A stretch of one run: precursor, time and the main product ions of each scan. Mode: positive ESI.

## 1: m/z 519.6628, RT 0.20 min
mid (5-20%): [97.0298 / 126.0568 / 144.0660 / 158.9947 / 170.9966 / 177.0069 / 191.0420 / 201.0078 / 231.0205 / 245.0502 / 272.0664 / 276.0754 / 280.0484 / 281.0683 / 284.0742 / 322.0504 / 357.1038 / 363.0621 / 422.0974]
high (20-100%): [138.0542 / 168.0650 / 186.0781 / 204.0866 / 261.0266 / 279.0384 / 321.0500 / 366.1377 / 447.1345]

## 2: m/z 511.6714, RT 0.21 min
mid (5-20%): [126.0543 / 139.0580 / 143.0222 / 144.0654 / 161.0289 / 169.0330 / 169.0671 / 187.0443 / 195.0585 / 203.0414 / 205.0904 / 246.0530 / 247.0485 / 264.0627 / 286.0805 / 306.0761 / 366.1047 / 366.1358 / 383.1018 / 388.1086]
high (20-100%): [138.0546 / 168.0644 / 186.0762 / 204.0858 / 245.0500 / 263.0608 / 305.0699 / 365.1034]

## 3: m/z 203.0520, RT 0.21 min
mid (5-20%): [82.9977 / 121.0175 / 127.0259 / 132.0187 / 151.0284 / 192.0444]
high (20-100%): [97.0292 / 101.0090 / 115.0278 / 119.0187 / 131.0199 / 133.0366 / 137.0085 / 139.0247 / 143.0183 / 145.0342 / 149.0291 / 155.0174 / 157.0344 / 161.0292 / 162.0331 / 163.0477 / 167.0184 / 169.0348 / 173.0298 / 175.0443 / 185.0275 / 197.0271]

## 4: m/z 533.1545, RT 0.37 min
low (0-5%): [97.0288 / 170.0344 / 209.0467 / 251.0569 / 273.0282 / 273.0635 / 293.0672 / 332.0826 / 333.0475 / 363.0613 / 363.0997 / 364.1041 / 381.0709 / 405.0805]
mid (5-20%): [182.0322 / 200.0439 / 242.0540 / 261.0279 / 279.0376 / 281.0703 / 321.0480 / 344.0869 / 354.0957]
high (20-100%): [191.0382 / 263.0600 / 272.0642 / 353.0913 / 362.0960]

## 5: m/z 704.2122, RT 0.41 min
low (0-5%): [127.0388 / 145.0493 / 263.0606 / 272.0647 / 281.0695 / 325.1112 / 343.1218 / 353.0899 / 363.0997]
mid (5-20%): [163.0599 / 366.1077]
high (20-100%): [362.0959 / 365.1045]

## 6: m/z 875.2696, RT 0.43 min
low (0-5%): [281.0710 / 353.0903 / 364.0952 / 533.6537 / 534.1586]
mid (5-20%): [363.0989 / 533.1539]
high (20-100%): [362.0967]

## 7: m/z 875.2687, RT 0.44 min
low (0-5%): [272.0621 / 281.0681 / 353.0909 / 364.0918 / 533.6542 / 534.1550]
mid (5-20%): [363.0988 / 533.1505]
high (20-100%): [362.0956]

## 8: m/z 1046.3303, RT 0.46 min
low (0-5%): [163.0599 / 325.1136 / 343.1248 / 360.1529 / 364.0919 / 366.1060 / 534.6564 / 704.7200]
mid (5-20%): [363.0994 / 365.1035 / 533.6543 / 534.1558]
high (20-100%): [362.0964 / 533.1540]

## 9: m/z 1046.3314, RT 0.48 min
low (0-5%): [326.1222 / 343.1224 / 364.0913 / 366.1122 / 366.1408 / 534.6609 / 704.2073]
mid (5-20%): [163.0590 / 325.1193 / 363.1013 / 534.1599]
high (20-100%): [362.0961 / 365.1053 / 533.1542 / 533.6555]

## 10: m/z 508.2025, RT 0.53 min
low (0-5%): [91.0547 / 103.0566 / 127.0397 / 140.9871 / 147.0847 / 149.0632 / 163.0752 / 166.1115 / 191.0349 / 242.0785 / 255.0562 / 272.0583 / 344.0780 / 352.0223 / 362.0985 / 366.1189]
mid (5-20%): [121.0833 / 131.0457 / 138.0518 / 145.0467 / 167.0870 / 200.0460 / 261.0265 / 264.0723 / 279.0377]
high (20-100%): [120.0806 / 166.0855 / 365.1070]

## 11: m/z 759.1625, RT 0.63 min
mid (5-20%): [237.0329 / 263.0249 / 280.0410 / 297.0525 / 362.0977 / 365.1006 / 393.0691 / 418.0616 / 419.0408 / 435.1142 / 437.0524 / 439.0652 / 451.0140 / 485.1034 / 487.1106 / 543.1210 / 571.1002 / 604.1470 / 651.9399 / 723.1908]
high (20-100%): [261.0318 / 279.0381 / 321.0517 / 417.0480 / 435.0587 / 483.1042 / 484.1027 / 603.1415]

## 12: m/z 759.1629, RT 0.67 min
mid (5-20%): [148.1168 / 238.9798 / 261.0316 / 281.0725 / 291.0483 / 297.0449 / 302.8895 / 322.0498 / 340.0209 / 352.1705 / 365.1020 / 393.0702 / 419.0395 / 437.0519 / 444.9835 / 485.0854 / 487.1046 / 530.1021 / 543.1289 / 574.1007 / 604.1431]
high (20-100%): [279.0397 / 321.0478 / 417.0448 / 435.0573 / 483.1041 / 484.0997 / 603.1383]

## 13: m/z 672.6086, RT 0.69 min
low (0-5%): [127.0413 / 340.0255 / 623.0566]
mid (5-20%): [173.0268 / 182.0327 / 191.0377 / 200.0404 / 201.0407 / 247.0466 / 261.0245 / 261.0573 / 263.0615 / 270.0302 / 272.0643 / 279.0405 / 281.0677 / 282.0750 / 287.9891 / 321.0511 / 326.8874 / 362.8785 / 363.0869 / 365.1046 / 394.0771 / 516.9228 / 622.0222]
high (20-100%): [353.0974 / 362.0974]

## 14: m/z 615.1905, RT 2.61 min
low (0-5%): [186.0275 / 322.1687 / 323.0465 / 335.1500 / 337.2740 / 339.2839 / 408.0313 / 413.0216 / 421.0208 / 428.0179 / 469.9492 / 479.9073 / 481.4331 / 497.5010 / 507.2422 / 600.0786 / 600.8461]
mid (5-20%): [204.0446 / 301.0757 / 439.2534 / 444.9790]
high (20-100%): [337.1074 / 338.1089]

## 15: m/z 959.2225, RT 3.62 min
mid (5-20%): [143.1178 / 153.1054 / 183.1501 / 189.1255 / 212.1512 / 213.1132 / 271.0833 / 330.9395 / 523.0346 / 574.8351 / 667.3034 / 671.4529 / 679.8875 / 718.3278 / 731.0873 / 763.3426 / 771.8912 / 819.8660 / 820.9763 / 826.8705 / 840.8693 / 858.3912 / 858.6660 / 886.6586 / 912.4284]
high (20-100%): [211.1457 / 286.1762 / 287.1794]

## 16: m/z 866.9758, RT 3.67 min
mid (5-20%): [110.0703 / 184.1551 / 205.1207 / 212.1021 / 262.1261 / 298.1794 / 443.2238 / 461.2375 / 462.2552 / 478.2688 / 478.2945 / 659.8520 / 750.4200 / 765.4150 / 862.4691]
high (20-100%): [136.0737 / 183.1473 / 211.1457 / 233.1271 / 261.1213 / 360.1882 / 415.2617 / 426.2298 / 448.2281 / 589.2963 / 659.3493 / 764.4180 / 866.9742]

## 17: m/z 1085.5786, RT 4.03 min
high (20-100%): [169.1347 / 183.1468 / 228.1353 / 280.1631 / 298.1759 / 356.1934 / 415.2591 / 426.2346 / 485.2365 / 572.3250 / 577.3101 / 701.3761 / 701.8856 / 729.4041 / 744.4207 / 758.4131 / 784.9417 / 785.4360 / 824.4894 / 839.4510 / 839.9493 / 862.4814 / 863.4780 / 933.5273 / 938.5266 / 1043.5594 / 1052.0731 / 1083.2529]

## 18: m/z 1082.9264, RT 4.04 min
high (20-100%): [169.1322 / 197.1272 / 205.1191 / 211.1417 / 280.1656 / 282.1810 / 298.1793 / 356.1982 / 365.2082 / 415.2616 / 426.2331 / 448.2291 / 468.2069 / 485.2375 / 572.3306 / 572.8322 / 666.3453 / 701.3823 / 701.8820 / 711.3989 / 729.4033 / 784.9402 / 785.4401 / 839.4529 / 839.9613 / 862.4767 / 863.4714 / 866.9699]

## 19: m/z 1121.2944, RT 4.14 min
high (20-100%): [199.1794 / 227.1752 / 230.1132 / 243.1095 / 280.1660 / 282.1803 / 298.1772 / 415.2543 / 426.2379 / 448.2301 / 469.2780 / 572.3276 / 598.3210 / 666.3618 / 711.4036 / 712.4014 / 729.4064 / 784.9423 / 785.4432 / 785.9445 / 824.4951 / 862.4744 / 863.4823 / 895.9938 / 896.4984 / 1109.1091 / 1109.6124 / 1121.2897]

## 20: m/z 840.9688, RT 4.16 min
high (20-100%): [136.0752 / 169.1322 / 183.1488 / 197.1281 / 199.1788 / 205.1177 / 211.1408 / 227.1740 / 230.1098 / 243.1071 / 252.1095 / 280.1651 / 282.1797 / 298.1758 / 365.2025 / 426.2340 / 448.2277 / 456.2758 / 485.2328 / 519.2693 / 572.3293 / 572.8290 / 598.3179 / 666.3586 / 691.3483 / 711.4018 / 729.3979 / 740.3737]

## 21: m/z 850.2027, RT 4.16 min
mid (5-20%): [110.0717 / 167.0797 / 183.1485 / 205.1175 / 211.1447 / 228.1310 / 243.1325 / 308.1711 / 338.0997 / 339.1894 / 355.1316 / 358.2422 / 448.2456 / 468.2088 / 485.2333 / 572.3299 / 578.3118 / 666.3642 / 712.4030 / 729.3845 / 783.0742 / 845.9539]
high (20-100%): [199.1799 / 227.1755 / 243.1077 / 252.1059 / 372.1468 / 598.3221]

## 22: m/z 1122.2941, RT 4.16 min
high (20-100%): [169.1332 / 197.1281 / 199.1787 / 227.1741 / 243.1085 / 280.1641 / 298.1754 / 341.2169 / 372.1521 / 408.2249 / 415.2497 / 426.2351 / 469.2770 / 485.2350 / 572.3294 / 598.3147 / 666.3705 / 711.4047 / 729.4023 / 784.9473 / 785.4460 / 785.9459 / 814.9509 / 824.4893 / 862.4749 / 863.4805 / 896.4854 / 1120.6232]

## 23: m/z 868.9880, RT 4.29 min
high (20-100%): [110.0719 / 136.0752 / 169.1327 / 183.1487 / 197.1291 / 199.1804 / 205.1180 / 211.1444 / 227.1755 / 230.1132 / 252.1066 / 280.1648 / 282.1800 / 298.1756 / 334.1875 / 356.1924 / 372.1523 / 413.7320 / 448.2315 / 572.3283 / 598.3197 / 666.3524 / 691.3531 / 711.4033 / 729.4018 / 814.4554 / 824.4847 / 862.4813]

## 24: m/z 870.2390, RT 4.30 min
mid (5-20%): [408.2298 / 426.2311 / 464.2275 / 485.2376 / 519.2643 / 691.3550 / 711.4027 / 740.3685 / 863.4819]
high (20-100%): [169.1310 / 183.1482 / 197.1277 / 199.1797 / 205.1174 / 211.1449 / 227.1748 / 230.1128 / 252.1076 / 280.1651 / 282.1798 / 298.1719 / 365.2054 / 448.2301 / 572.3303 / 572.8349 / 729.3989 / 824.4833 / 862.4874]

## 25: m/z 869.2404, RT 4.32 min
high (20-100%): [86.0972 / 136.0752 / 169.1355 / 183.1485 / 197.1314 / 199.1817 / 205.1167 / 211.1416 / 212.1010 / 227.1751 / 230.1161 / 252.1064 / 280.1669 / 282.1830 / 315.1997 / 365.2061 / 448.2293 / 454.2974 / 485.2389 / 519.2665 / 572.3303 / 598.3214 / 691.3555 / 729.4089 / 740.3733 / 814.4654 / 862.4784 / 863.4945]

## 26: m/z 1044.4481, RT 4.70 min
high (20-100%): [169.1340 / 183.1499 / 185.1269 / 197.1282 / 205.1173 / 211.1454 / 226.1199 / 226.1523 / 233.1275 / 243.1413 / 280.1660 / 298.2108 / 323.1749 / 354.1775 / 453.2435 / 552.3132 / 572.3345 / 572.8311 / 604.3332 / 620.3798 / 744.4288 / 784.9560 / 813.4386 / 843.4901 / 862.4755 / 873.5676 / 889.5149 / 890.0186]

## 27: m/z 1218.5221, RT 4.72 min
high (20-100%): [157.1342 / 169.1335 / 185.1277 / 197.1296 / 205.1174 / 211.1438 / 226.1180 / 226.1516 / 280.1646 / 282.1807 / 298.2081 / 323.1710 / 354.1750 / 408.2242 / 415.2539 / 426.2380 / 453.2465 / 470.2715 / 572.3260 / 572.8307 / 620.3782 / 729.4065 / 784.9429 / 785.4421 / 862.4776 / 863.4739 / 1143.6467 / 1144.6503]

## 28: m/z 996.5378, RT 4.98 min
mid (5-20%): [86.0959 / 169.1314 / 184.1510 / 197.1296 / 198.1280 / 230.1138 / 240.0981 / 268.1649 / 280.1623 / 325.1908 / 339.2108 / 339.2313 / 340.1689 / 354.1721 / 367.2338 / 379.2004 / 408.2592 / 436.2570 / 480.3184 / 507.2256 / 511.2931 / 624.3663 / 736.4294]
high (20-100%): [183.1493 / 211.1417 / 226.1170 / 323.1736 / 598.3076]

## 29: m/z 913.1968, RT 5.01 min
mid (5-20%): [115.0863 / 129.1015 / 184.1514 / 197.1265 / 198.1259 / 209.0953 / 212.1417 / 217.1337 / 245.1252 / 294.1769 / 309.1553 / 325.2026 / 327.1633 / 339.2034 / 340.1514 / 398.1971 / 436.2519 / 453.2448 / 487.2318 / 507.2151 / 511.2923 / 624.3757]
high (20-100%): [169.1328 / 183.1481 / 211.1441 / 226.1176 / 226.1584 / 354.1794]

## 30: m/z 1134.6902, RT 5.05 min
mid (5-20%): [86.0983 / 181.0982 / 367.2300 / 410.2445 / 437.2461 / 470.2476 / 624.3793 / 679.4047 / 697.3558 / 784.9464 / 1060.6350]
high (20-100%): [110.0721 / 169.0966 / 169.1340 / 183.1466 / 197.1279 / 198.1253 / 211.1401 / 226.1196 / 227.1229 / 323.1703 / 354.1771 / 422.2344 / 436.2534 / 453.2437 / 511.2843 / 598.3024 / 834.5108]

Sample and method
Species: Homo sapiens
Acquired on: maXis
Material: breast milk
Method: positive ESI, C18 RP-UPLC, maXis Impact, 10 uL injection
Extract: methanol-water (4:1)
Clinical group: healthy
